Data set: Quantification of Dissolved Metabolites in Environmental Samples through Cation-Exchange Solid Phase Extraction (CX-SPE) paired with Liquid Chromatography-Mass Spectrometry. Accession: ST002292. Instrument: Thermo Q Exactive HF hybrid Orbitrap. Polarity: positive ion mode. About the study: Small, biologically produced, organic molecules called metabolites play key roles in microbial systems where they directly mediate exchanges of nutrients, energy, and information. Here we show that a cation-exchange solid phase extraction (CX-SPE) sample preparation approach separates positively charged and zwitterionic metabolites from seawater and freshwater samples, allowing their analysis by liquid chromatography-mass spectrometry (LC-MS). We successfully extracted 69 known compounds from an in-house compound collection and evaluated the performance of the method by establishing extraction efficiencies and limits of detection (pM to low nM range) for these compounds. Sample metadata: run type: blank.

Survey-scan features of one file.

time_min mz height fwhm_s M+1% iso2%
8.90 380.174 2.2e4 17 - -
8.90 202.180 1.6e4 14 - -
8.91 561.082 6.1e4 20 - -
8.91 427.557 3.1e4 13 - -
8.91 619.041 2.7e4 17 - -
8.91 275.277 2.4e4 31 - -
8.91 428.556 1.9e4 8 - -
8.91 70.041 1.6e4 9 - -
8.91 140.034 1.5e4 8 - -
8.93 180.160 1.9e4 29 - -
8.95 105.045 8.7e4 5 - -
8.95 289.089 3.2e4 7 - -
8.95 340.123 2.0e4 6 - -
8.95 77.039 1.9e4 5 - -
8.95 138.907 1.6e4 9 - -
8.96 315.158 4.6e4 20 - -
8.96 118.117 4.1e4 37 - -
8.96 368.601 3.8e4 17 - -
8.96 120.081 1.9e4 7 - -
8.96 267.107 1.7e4 8 - -
8.98 401.248 2.4e4 34 - -
8.98 382.201 2.1e4 10 - -
8.98 86.097 1.7e4 6 - -
8.98 124.040 1.6e4 9 - -
8.98 259.148 1.6e4 7 - -
8.99 136.022 5.2e4 11 - -
8.99 226.108 3.0e4 43 - -
8.99 224.100 2.5e4 7 - -
8.99 317.171 2.4e4 15 - -
8.99 308.010 2.3e4 23 - -
8.99 256.264 2.2e4 22 - -
8.99 252.138 2.1e4 31 - -
8.99 67.030 1.8e4 7 - -
9.01 521.217 3.2e4 103 - -
9.01 217.107 2.4e4 27 - -
9.01 227.138 1.9e4 9 - -
9.01 397.398 1.6e4 10 - -
9.02 409.950 5.7e4 29 - -
9.02 407.953 5.5e4 23 - -
9.02 336.181 2.9e4 14 - -
